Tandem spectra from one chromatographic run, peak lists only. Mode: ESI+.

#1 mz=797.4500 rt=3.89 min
| m/z | rel. int. |
|---|---|
| 147.0458 | 8 |
| 177.0567 | 5 |
| 205.0470 | 16 |
| 207.0677 | 7 |
| 291.8279 | 1 |
| 344.8029 | 2 |
| 353.2361 | 2 |
| 545.3679 | 1 |
| 563.3880 | 11 |
| 564.3889 | 3 |
| 587.8295 | 2 |
| 635.3951 | 10 |
| 636.4130 | 3 |
| 725.4292 | 32 |
| 726.4327 | 14 |
| 727.4451 | 2 |
| 797.4501 | 100 |

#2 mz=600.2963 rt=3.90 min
| m/z | rel. int. |
|---|---|
| 93.0705 | 5 |
| 107.0859 | 5 |
| 162.0220 | 5 |
| 179.0512 | 6 |
| 224.1110 | 6 |
| 231.0437 | 6 |
| 242.1207 | 20 |
| 270.1032 | 5 |
| 275.2009 | 8 |
| 282.1522 | 12 |
| 344.1402 | 13 |
| 350.2148 | 15 |
| 368.2255 | 7 |
| 384.1709 | 9 |
| 453.2416 | 100 |
| 454.2446 | 31 |
| 455.2417 | 7 |
| 525.2618 | 5 |

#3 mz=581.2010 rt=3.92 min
| m/z | rel. int. |
|---|---|
| 107.0508 | 8 |
| 119.0495 | 11 |
| 147.0441 | 100 |
| 148.0494 | 11 |
| 167.0727 | 64 |
| 168.0738 | 8 |
| 173.0599 | 8 |
| 181.0494 | 25 |
| 233.0809 | 14 |
| 245.0806 | 93 |
| 246.0845 | 17 |
| 277.2159 | 8 |
| 339.1230 | 8 |
| 367.1171 | 11 |
| 368.1311 | 7 |
| 399.1435 | 18 |
| 417.1545 | 22 |
| 418.1655 | 6 |

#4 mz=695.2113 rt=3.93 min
| m/z | rel. int. |
|---|---|
| 105.0711 | 9 |
| 107.0506 | 9 |
| 119.0508 | 12 |
| 121.0298 | 5 |
| 131.0505 | 5 |
| 133.0649 | 17 |
| 147.0441 | 100 |
| 148.0499 | 10 |
| 161.0596 | 51 |
| 167.0715 | 8 |
| 177.0553 | 17 |
| 191.0706 | 21 |
| 192.0779 | 28 |
| 193.0858 | 26 |
| 255.0683 | 5 |
| 311.0960 | 14 |
| 312.0996 | 5 |
| 393.1399 | 12 |

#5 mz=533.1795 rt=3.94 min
| m/z | rel. int. |
|---|---|
| 119.0494 | 13 |
| 147.0440 | 100 |
| 148.0493 | 11 |
| 153.0548 | 11 |
| 167.0726 | 6 |
| 177.0546 | 9 |
| 184.0761 | 7 |
| 215.0736 | 7 |
| 229.0894 | 4 |
| 302.1404 | 5 |
| 309.1159 | 5 |
| 337.1066 | 19 |
| 369.1331 | 28 |
| 370.1369 | 12 |
| 389.2509 | 73 |
| 390.2545 | 15 |
| 461.2721 | 72 |
| 462.2758 | 18 |

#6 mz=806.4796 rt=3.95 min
| m/z | rel. int. |
|---|---|
| 103.0767 | 11 |
| 117.0924 | 7 |
| 131.0703 | 100 |
| 147.0440 | 38 |
| 167.0725 | 7 |
| 177.0570 | 10 |
| 181.0498 | 17 |
| 329.1067 | 12 |
| 371.1175 | 8 |

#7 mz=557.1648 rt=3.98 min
| m/z | rel. int. |
|---|---|
| 109.0300 | 4 |
| 131.0721 | 27 |
| 145.0284 | 23 |
| 169.0497 | 15 |
| 177.0546 | 100 |
| 178.0582 | 13 |

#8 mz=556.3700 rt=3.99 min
| m/z | rel. int. |
|---|---|
| 103.0405 | 4 |
| 103.0769 | 5 |
| 131.0703 | 51 |
| 132.0754 | 5 |
| 145.0285 | 21 |
| 169.0497 | 15 |
| 177.0546 | 100 |
| 178.0587 | 8 |
| 484.2582 | 6 |

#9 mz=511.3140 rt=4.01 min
| m/z | rel. int. |
|---|---|
| 103.0759 | 18 |
| 117.0925 | 6 |
| 131.0721 | 100 |
| 132.0753 | 10 |
| 147.0459 | 5 |
| 289.0569 | 10 |
| 447.3535 | 5 |

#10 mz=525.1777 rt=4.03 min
| m/z | rel. int. |
|---|---|
| 91.0557 | 6 |
| 119.0508 | 15 |
| 121.1027 | 8 |
| 133.1029 | 6 |
| 147.0441 | 100 |
| 148.0493 | 9 |
| 167.0728 | 6 |
| 179.0703 | 17 |
| 181.0494 | 28 |
| 207.0652 | 47 |
| 208.0721 | 7 |
| 273.1163 | 5 |
| 277.2156 | 16 |
| 301.1113 | 6 |
| 329.1017 | 27 |
| 330.1125 | 8 |
| 333.1331 | 17 |
| 361.1280 | 13 |

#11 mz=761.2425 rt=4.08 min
| m/z | rel. int. |
|---|---|
| 119.0508 | 9 |
| 147.0440 | 100 |
| 148.0473 | 11 |
| 181.0494 | 11 |
| 184.0731 | 5 |
| 207.0683 | 11 |
| 371.1123 | 23 |
| 372.1152 | 6 |

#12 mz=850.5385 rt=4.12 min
| m/z | rel. int. |
|---|---|
| 103.0759 | 13 |
| 117.0913 | 11 |
| 131.0703 | 100 |
| 132.0756 | 5 |
| 147.0460 | 6 |
| 175.1355 | 5 |
| 177.0572 | 11 |
| 189.1149 | 7 |

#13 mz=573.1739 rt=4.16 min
| m/z | rel. int. |
|---|---|
| 109.1029 | 6 |
| 131.0710 | 15 |
| 145.0287 | 5 |
| 147.0460 | 20 |
| 176.0918 | 5 |
| 177.0573 | 39 |
| 202.0600 | 56 |
| 203.0667 | 7 |
| 230.0548 | 46 |
| 231.0632 | 7 |
| 271.1553 | 5 |
| 347.0719 | 6 |
| 381.1369 | 6 |
| 393.1005 | 32 |
| 409.1300 | 9 |
| 461.2650 | 6 |
| 471.0762 | 5 |
| 573.1734 | 100 |

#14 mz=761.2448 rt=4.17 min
| m/z | rel. int. |
|---|---|
| 119.0507 | 10 |
| 147.0440 | 100 |
| 148.0474 | 13 |
| 177.0547 | 10 |
| 181.0520 | 12 |
| 184.0733 | 18 |
| 191.0732 | 6 |
| 207.0653 | 12 |
| 371.1126 | 22 |
| 372.1216 | 5 |

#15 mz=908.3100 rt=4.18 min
| m/z | rel. int. |
|---|---|
| 109.0287 | 29 |
| 127.0407 | 17 |
| 145.0284 | 17 |
| 169.0495 | 19 |
| 177.0545 | 100 |
| 178.0580 | 12 |
| 229.0709 | 5 |
| 303.0864 | 5 |
| 345.0968 | 7 |
| 557.1663 | 5 |

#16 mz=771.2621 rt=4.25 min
| m/z | rel. int. |
|---|---|
| 119.0508 | 9 |
| 147.0440 | 100 |
| 148.0495 | 9 |
| 181.0524 | 12 |
| 306.0934 | 7 |
| 307.1010 | 7 |
| 321.1178 | 8 |
| 337.1060 | 17 |
| 338.1191 | 7 |
| 349.1067 | 22 |
| 350.1117 | 10 |
| 367.1245 | 9 |
| 369.1328 | 30 |
| 370.1372 | 10 |
| 381.1333 | 40 |
| 382.1368 | 12 |
| 399.1434 | 10 |
| 545.1793 | 10 |

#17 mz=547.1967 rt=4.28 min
| m/z | rel. int. |
|---|---|
| 119.0494 | 12 |
| 147.0440 | 100 |
| 148.0495 | 11 |
| 167.0726 | 8 |
| 291.1065 | 5 |
| 351.1283 | 5 |
| 383.1489 | 20 |
| 384.1589 | 6 |

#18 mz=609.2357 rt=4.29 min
| m/z | rel. int. |
|---|---|
| 107.0504 | 7 |
| 131.0506 | 7 |
| 137.0613 | 6 |
| 147.0460 | 64 |
| 161.0601 | 32 |
| 163.0766 | 6 |
| 167.0705 | 81 |
| 177.0573 | 46 |
| 181.0496 | 69 |
| 191.0731 | 63 |
| 192.0788 | 10 |
| 205.0884 | 8 |
| 207.0688 | 10 |
| 233.0840 | 10 |
| 263.0954 | 8 |
| 577.2062 | 100 |
| 578.2096 | 43 |
| 609.2431 | 19 |

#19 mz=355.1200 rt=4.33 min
| m/z | rel. int. |
|---|---|
| 119.0495 | 10 |
| 137.0616 | 5 |
| 147.0441 | 100 |
| 148.0473 | 11 |
| 315.0996 | 8 |

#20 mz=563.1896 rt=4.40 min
| m/z | rel. int. |
|---|---|
| 119.0509 | 13 |
| 147.0440 | 100 |
| 148.0493 | 10 |
| 167.0705 | 16 |
| 177.0568 | 5 |
| 181.0514 | 5 |
| 191.0723 | 5 |
| 245.0806 | 60 |
| 246.0861 | 6 |
| 307.1002 | 5 |
| 337.1127 | 4 |
| 367.1229 | 11 |
| 381.1406 | 14 |
| 399.1501 | 12 |

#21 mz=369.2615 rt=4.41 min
| m/z | rel. int. |
|---|---|
| 81.0711 | 2 |
| 91.0555 | 1 |
| 107.0505 | 1 |
| 119.0501 | 2 |
| 123.1184 | 2 |
| 137.0610 | 1 |
| 147.0441 | 22 |
| 151.0766 | 1 |
| 167.0724 | 1 |
| 175.0409 | 3 |
| 177.0559 | 1 |
| 181.0518 | 3 |
| 202.1097 | 2 |
| 207.0653 | 8 |
| 337.1126 | 2 |
| 339.1248 | 1 |
| 369.2610 | 100 |

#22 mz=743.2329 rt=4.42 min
| m/z | rel. int. |
|---|---|
| 107.0495 | 8 |
| 119.0493 | 13 |
| 147.0440 | 100 |
| 148.0473 | 9 |
| 167.0702 | 39 |
| 168.0736 | 4 |
| 181.0494 | 32 |
| 201.0544 | 10 |
| 233.0807 | 15 |
| 261.0755 | 9 |
| 387.1435 | 26 |
| 388.1469 | 5 |
| 415.1383 | 28 |
| 416.1412 | 8 |

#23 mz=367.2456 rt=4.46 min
| m/z | rel. int. |
|---|---|
| 81.0711 | 1 |
| 87.0453 | 1 |
| 95.0866 | 1 |
| 109.1029 | 1 |
| 121.1024 | 1 |
| 123.1184 | 1 |
| 147.0457 | 3 |
| 150.0785 | 2 |
| 175.0414 | 3 |
| 177.0562 | 1 |
| 207.0656 | 8 |
| 276.0811 | 1 |
| 277.2178 | 1 |
| 305.0859 | 1 |
| 335.0969 | 4 |
| 336.0984 | 1 |
| 337.1117 | 3 |
| 367.2454 | 100 |

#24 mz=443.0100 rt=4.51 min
| m/z | rel. int. |
|---|---|
| 119.0868 | 1 |
| 147.0456 | 1 |
| 149.0611 | 1 |
| 177.0564 | 1 |
| 178.0278 | 1 |
| 201.1310 | 1 |
| 202.1108 | 1 |
| 242.9762 | 2 |
| 243.9832 | 1 |
| 317.0536 | 1 |
| 425.0052 | 2 |
| 443.0074 | 100 |

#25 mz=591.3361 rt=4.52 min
| m/z | rel. int. |
|---|---|
| 147.0442 | 13 |
| 177.0571 | 7 |
| 184.0760 | 6 |
| 447.2925 | 60 |
| 448.2955 | 17 |
| 519.3139 | 52 |
| 520.3172 | 21 |
| 545.1243 | 2 |
| 591.3350 | 100 |

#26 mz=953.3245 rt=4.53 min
| m/z | rel. int. |
|---|---|
| 119.0509 | 10 |
| 147.0440 | 100 |
| 148.0495 | 8 |
| 167.0726 | 11 |
| 177.0570 | 10 |
| 181.0496 | 15 |
| 217.0883 | 6 |
| 245.0847 | 13 |
| 321.1156 | 5 |
| 329.1082 | 6 |
| 337.1130 | 7 |
| 349.1135 | 17 |
| 369.1365 | 5 |
| 371.1187 | 10 |
| 381.1404 | 14 |
| 383.1550 | 8 |
| 399.1503 | 8 |

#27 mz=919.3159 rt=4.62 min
| m/z | rel. int. |
|---|---|
| 119.0506 | 12 |
| 147.0440 | 100 |
| 148.0493 | 10 |
| 289.0886 | 4 |
| 309.1182 | 8 |
| 335.0969 | 7 |
| 337.1122 | 11 |
| 338.1164 | 4 |
| 349.1069 | 22 |
| 350.1186 | 9 |
| 369.1333 | 33 |
| 370.1423 | 8 |
| 381.1334 | 21 |

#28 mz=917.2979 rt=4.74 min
| m/z | rel. int. |
|---|---|
| 91.0548 | 6 |
| 119.0494 | 13 |
| 147.0441 | 100 |
| 148.0476 | 6 |
| 161.0600 | 6 |
| 181.0498 | 5 |
| 207.0655 | 6 |
| 337.1136 | 5 |
| 349.1063 | 10 |
| 351.1235 | 6 |
| 369.1324 | 11 |
| 371.1184 | 4 |
| 381.1331 | 13 |
| 545.1818 | 8 |
| 573.2108 | 7 |

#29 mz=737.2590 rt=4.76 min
| m/z | rel. int. |
|---|---|
| 91.0555 | 5 |
| 119.0497 | 14 |
| 147.0441 | 100 |
| 148.0495 | 11 |
| 179.0730 | 7 |
| 207.0651 | 15 |
| 349.1114 | 7 |
| 351.1288 | 7 |
| 573.2121 | 29 |
| 574.2162 | 12 |

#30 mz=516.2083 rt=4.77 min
| m/z | rel. int. |
|---|---|
| 91.9234 | 8 |
| 110.9911 | 6 |
| 123.1179 | 10 |
| 133.0659 | 10 |
| 143.0175 | 8 |
| 145.0303 | 8 |
| 147.0441 | 100 |
| 177.0571 | 30 |
| 178.0599 | 11 |
| 184.0756 | 24 |
| 198.7838 | 7 |
| 230.2503 | 6 |
| 351.1291 | 30 |
| 352.1315 | 12 |
| 353.1404 | 11 |
| 401.2187 | 13 |
| 488.9673 | 8 |
| 490.4061 | 7 |

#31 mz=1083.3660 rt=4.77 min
| m/z | rel. int. |
|---|---|
| 91.0547 | 6 |
| 107.0508 | 4 |
| 119.0495 | 13 |
| 133.0648 | 6 |
| 147.0440 | 100 |
| 148.0493 | 9 |
| 167.0702 | 13 |
| 217.0857 | 7 |
| 245.0806 | 33 |
| 246.0877 | 4 |
| 367.1184 | 5 |
| 383.1491 | 12 |
| 399.1428 | 7 |

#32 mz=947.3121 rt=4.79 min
| m/z | rel. int. |
|---|---|
| 105.0704 | 24 |
| 119.0506 | 8 |
| 133.0649 | 36 |
| 145.0303 | 8 |
| 147.0459 | 58 |
| 161.0596 | 100 |
| 162.0655 | 9 |
| 175.0396 | 8 |
| 177.0547 | 28 |
| 189.0549 | 8 |
| 191.0727 | 11 |
| 193.0862 | 20 |
| 205.0472 | 19 |
| 207.0652 | 31 |
| 591.1949 | 10 |
| 783.2631 | 55 |
| 784.2606 | 24 |
| 947.3218 | 11 |

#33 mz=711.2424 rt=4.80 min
| m/z | rel. int. |
|---|---|
| 105.0702 | 14 |
| 119.0508 | 6 |
| 133.0649 | 37 |
| 147.0441 | 100 |
| 148.0493 | 8 |
| 161.0596 | 86 |
| 162.0631 | 9 |
| 167.0727 | 7 |
| 191.0731 | 7 |
| 193.0859 | 62 |
| 194.0895 | 8 |
| 207.0684 | 6 |
| 223.0632 | 7 |
| 447.3526 | 4 |

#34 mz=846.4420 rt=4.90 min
| m/z | rel. int. |
|---|---|
| 107.0859 | 5 |
| 119.0857 | 100 |
| 120.0889 | 9 |
| 135.0804 | 28 |
| 281.1377 | 4 |
| 415.2114 | 19 |
| 416.2140 | 5 |

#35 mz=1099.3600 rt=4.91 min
| m/z | rel. int. |
|---|---|
| 91.0549 | 6 |
| 119.0494 | 15 |
| 147.0440 | 100 |
| 148.0494 | 10 |
| 181.0494 | 14 |
| 184.0762 | 15 |
| 245.0808 | 7 |
| 313.1128 | 5 |
| 349.1073 | 11 |
| 365.1013 | 9 |
| 369.1337 | 6 |
| 371.1119 | 24 |
| 372.1227 | 5 |
| 381.1313 | 8 |
| 397.1277 | 6 |
| 399.1508 | 4 |

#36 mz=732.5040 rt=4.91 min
| m/z | rel. int. |
|---|---|
| 282.2789 | 17 |
| 300.2894 | 20 |
| 301.2928 | 4 |
| 318.3000 | 100 |
| 319.3032 | 22 |

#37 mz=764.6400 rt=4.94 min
| m/z | rel. int. |
|---|---|
| 81.0710 | 6 |
| 119.0507 | 7 |
| 147.0442 | 100 |
| 184.0748 | 8 |
| 219.0688 | 31 |
| 236.1522 | 10 |
| 300.2942 | 13 |
| 318.3000 | 78 |
| 319.3085 | 8 |
| 393.8358 | 6 |
| 540.2544 | 7 |
| 575.5097 | 9 |
| 621.4257 | 11 |
| 693.4391 | 19 |
| 754.5412 | 9 |
| 764.6471 | 9 |

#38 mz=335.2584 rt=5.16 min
| m/z | rel. int. |
|---|---|
| 79.0549 | 30 |
| 81.0705 | 99 |
| 83.0870 | 15 |
| 91.0549 | 18 |
| 93.0704 | 49 |
| 95.0860 | 100 |
| 105.0703 | 15 |
| 107.0859 | 36 |
| 109.1015 | 61 |
| 119.0858 | 25 |
| 121.1029 | 38 |
| 123.1172 | 21 |
| 133.1012 | 20 |
| 135.1186 | 26 |
| 145.1032 | 14 |
| 147.1189 | 14 |
| 149.1346 | 15 |
| 294.2031 | 31 |

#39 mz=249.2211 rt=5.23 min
| m/z | rel. int. |
|---|---|
| 81.0705 | 28 |
| 93.0704 | 19 |
| 95.0860 | 35 |
| 97.0653 | 35 |
| 97.1027 | 19 |
| 105.0714 | 15 |
| 107.0859 | 23 |
| 109.1015 | 16 |
| 119.0858 | 17 |
| 121.1016 | 21 |
| 133.0649 | 100 |
| 133.1013 | 15 |
| 135.1186 | 14 |
| 161.1324 | 20 |
| 165.1275 | 22 |
| 177.1639 | 19 |
| 179.1432 | 20 |
| 231.2107 | 47 |

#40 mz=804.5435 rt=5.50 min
| m/z | rel. int. |
|---|---|
| 86.0970 | 20 |
| 124.9999 | 6 |
| 146.9817 | 19 |
| 184.0733 | 100 |
| 185.0768 | 6 |
| 621.4849 | 8 |
| 745.4769 | 4 |
| 804.5446 | 8 |

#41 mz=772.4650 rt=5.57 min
| m/z | rel. int. |
|---|---|
| 86.0970 | 11 |
| 125.0000 | 5 |
| 137.0597 | 11 |
| 184.0734 | 100 |
| 185.0769 | 6 |
| 277.1797 | 11 |
| 306.2789 | 9 |
| 613.4461 | 9 |
| 614.4491 | 5 |

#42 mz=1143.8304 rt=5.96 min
| m/z | rel. int. |
|---|---|
| 481.3862 | 100 |
| 482.3894 | 29 |
| 685.4350 | 58 |
| 686.4384 | 28 |

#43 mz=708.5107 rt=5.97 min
| m/z | rel. int. |
|---|---|
| 327.0775 | 12 |
| 383.1405 | 29 |
| 384.1438 | 9 |
| 439.2031 | 56 |
| 440.2064 | 20 |
| 495.2657 | 100 |
| 496.2690 | 43 |
| 497.2720 | 7 |
| 551.3282 | 47 |
| 552.3317 | 24 |
| 607.3909 | 45 |
| 608.3940 | 26 |
| 609.3975 | 4 |
| 663.4532 | 35 |
| 664.4565 | 22 |
| 665.4597 | 5 |

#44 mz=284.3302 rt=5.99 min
| m/z | rel. int. |
|---|---|
| 284.2705 | 3 |
| 284.3007 | 12 |
| 284.3308 | 100 |

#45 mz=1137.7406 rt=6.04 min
| m/z | rel. int. |
|---|---|
| 327.0784 | 10 |
| 383.1405 | 29 |
| 384.1446 | 6 |
| 439.2026 | 53 |
| 440.2057 | 14 |
| 475.3857 | 5 |
| 495.1971 | 4 |
| 495.2655 | 100 |
| 496.2692 | 29 |
| 551.3281 | 46 |
| 552.3308 | 15 |
| 607.3913 | 38 |
| 608.3946 | 15 |
| 663.4569 | 33 |
| 664.4601 | 14 |

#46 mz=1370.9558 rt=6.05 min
| m/z | rel. int. |
|---|---|
| 327.0777 | 4 |
| 383.1408 | 18 |
| 439.2033 | 49 |
| 440.2065 | 12 |
| 495.2658 | 100 |
| 496.2694 | 27 |
| 551.3284 | 52 |
| 552.3321 | 16 |
| 607.3910 | 53 |
| 608.3942 | 18 |
| 663.4534 | 87 |
| 664.4570 | 37 |
| 708.5101 | 8 |
| 709.5109 | 5 |

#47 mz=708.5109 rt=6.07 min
| m/z | rel. int. |
|---|---|
| 134.9817 | 9 |
| 327.0775 | 12 |
| 383.1403 | 31 |
| 384.1438 | 8 |
| 439.2031 | 57 |
| 440.2063 | 20 |
| 495.2656 | 100 |
| 496.2689 | 39 |
| 497.2722 | 5 |
| 551.3281 | 51 |
| 552.3317 | 23 |
| 597.4855 | 6 |
| 607.3907 | 49 |
| 608.3939 | 25 |
| 609.3967 | 4 |
| 663.4531 | 38 |
| 664.4564 | 24 |
| 665.4593 | 5 |

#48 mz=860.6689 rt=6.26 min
| m/z | rel. int. |
|---|---|
| 83.0871 | 6 |
| 85.0777 | 7 |
| 85.1028 | 16 |
| 87.0457 | 15 |
| 89.0614 | 100 |
| 90.0647 | 4 |
| 97.1029 | 9 |
| 111.1173 | 5 |
| 117.0929 | 16 |
| 131.0725 | 5 |
| 133.0880 | 61 |
| 134.0914 | 5 |
| 177.1152 | 20 |
| 341.3480 | 5 |
| 447.3559 | 4 |

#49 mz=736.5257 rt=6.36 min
| m/z | rel. int. |
|---|---|
| 144.1018 | 4 |
| 162.1123 | 1 |
| 236.1491 | 21 |
| 237.1527 | 2 |
| 320.2556 | 1 |
| 456.3673 | 3 |
| 457.3706 | 1 |
| 474.3786 | 8 |
| 475.3823 | 2 |
| 480.3664 | 1 |
| 482.3073 | 3 |
| 483.3125 | 1 |
| 498.3778 | 2 |
| 736.5273 | 100 |

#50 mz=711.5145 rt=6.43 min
| m/z | rel. int. |
|---|---|
| 81.0713 | 7 |
| 95.0870 | 8 |
| 109.1027 | 5 |
| 117.0928 | 3 |
| 124.0823 | 4 |
| 133.0872 | 4 |
| 134.9836 | 10 |
| 146.0956 | 4 |
| 347.2617 | 4 |
| 375.2504 | 55 |
| 376.2534 | 15 |
| 431.2760 | 16 |
| 432.2899 | 5 |
| 597.4985 | 4 |
| 598.5008 | 4 |
| 599.4966 | 8 |
| 648.4370 | 5 |
| 711.5169 | 100 |

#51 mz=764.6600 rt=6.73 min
| m/z | rel. int. |
|---|---|
| 95.0870 | 5 |
| 124.0811 | 6 |
| 144.1019 | 16 |
| 146.0959 | 5 |
| 147.0419 | 8 |
| 162.1147 | 6 |
| 236.1277 | 6 |
| 236.1491 | 100 |
| 237.1531 | 15 |
| 480.3696 | 8 |
| 482.3181 | 5 |
| 484.3984 | 16 |
| 498.3790 | 10 |
| 499.3837 | 6 |
| 500.3949 | 13 |
| 501.3981 | 7 |
| 502.4099 | 30 |
| 503.4116 | 11 |

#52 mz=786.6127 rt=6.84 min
| m/z | rel. int. |
|---|---|
| 86.0970 | 10 |
| 104.1086 | 5 |
| 125.0014 | 4 |
| 184.0734 | 100 |
| 185.0795 | 8 |
| 699.5519 | 16 |
| 700.5591 | 11 |
| 786.6135 | 13 |

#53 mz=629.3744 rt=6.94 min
| m/z | rel. int. |
|---|---|
| 80.0556 | 3 |
| 81.0712 | 7 |
| 87.0452 | 3 |
| 89.0612 | 8 |
| 102.0689 | 8 |
| 109.1022 | 2 |
| 117.0926 | 9 |
| 124.0819 | 3 |
| 133.0873 | 8 |
| 146.0952 | 3 |
| 168.1081 | 3 |
| 177.1140 | 4 |
| 233.1770 | 2 |
| 282.2842 | 8 |
| 317.2083 | 28 |
| 373.2410 | 4 |
| 610.5895 | 7 |
| 629.3832 | 100 |

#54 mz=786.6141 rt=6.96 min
| m/z | rel. int. |
|---|---|
| 81.0713 | 4 |
| 86.0970 | 12 |
| 95.0861 | 5 |
| 104.1074 | 4 |
| 125.0000 | 5 |
| 184.0734 | 100 |
| 185.0768 | 7 |
| 313.2731 | 9 |
| 337.2738 | 7 |
| 699.5522 | 31 |
| 700.5568 | 19 |
| 712.5827 | 5 |
| 786.6176 | 24 |

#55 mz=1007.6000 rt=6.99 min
| m/z | rel. int. |
|---|---|
| 405.1411 | 5 |
| 659.3661 | 7 |
| 683.3602 | 18 |
| 684.3734 | 5 |
| 939.6009 | 100 |
| 940.6036 | 74 |
| 941.6260 | 16 |

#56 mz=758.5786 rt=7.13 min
| m/z | rel. int. |
|---|---|
| 86.0970 | 10 |
| 125.0000 | 5 |
| 184.0734 | 100 |
| 185.0769 | 6 |
| 671.5214 | 10 |
| 672.5247 | 6 |
| 758.5876 | 8 |

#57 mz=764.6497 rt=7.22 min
| m/z | rel. int. |
|---|---|
| 81.0715 | 4 |
| 95.0871 | 5 |
| 144.1043 | 16 |
| 236.1279 | 9 |
| 236.1542 | 100 |
| 237.1577 | 16 |
| 480.3707 | 7 |
| 482.3965 | 6 |
| 484.4123 | 14 |
| 498.3804 | 11 |
| 500.4076 | 11 |
| 501.4123 | 6 |
| 502.4242 | 26 |
| 503.4261 | 6 |
| 653.4395 | 8 |
| 654.4648 | 4 |
| 764.6588 | 58 |

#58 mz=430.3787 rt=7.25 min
| m/z | rel. int. |
|---|---|
| 90.9782 | 9 |
| 158.9667 | 6 |
| 163.1140 | 7 |
| 164.0833 | 37 |
| 165.0911 | 100 |
| 166.0969 | 16 |
| 205.1223 | 14 |
| 430.3800 | 80 |

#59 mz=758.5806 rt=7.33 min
| m/z | rel. int. |
|---|---|
| 86.0970 | 10 |
| 125.0000 | 6 |
| 184.0734 | 100 |
| 185.0770 | 5 |
| 671.5223 | 13 |
| 672.5252 | 7 |
| 758.5886 | 10 |

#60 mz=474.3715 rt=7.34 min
| m/z | rel. int. |
|---|---|
| 433.3440 | 100 |
| 434.3472 | 43 |
| 435.3513 | 6 |
| 451.3542 | 14 |
| 452.3677 | 7 |

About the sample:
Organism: Zea mays
Mass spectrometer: Q-Exactive
Health: healthy
Method: Q-Exactive LC-MS/MS
Data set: 3D-Maize I
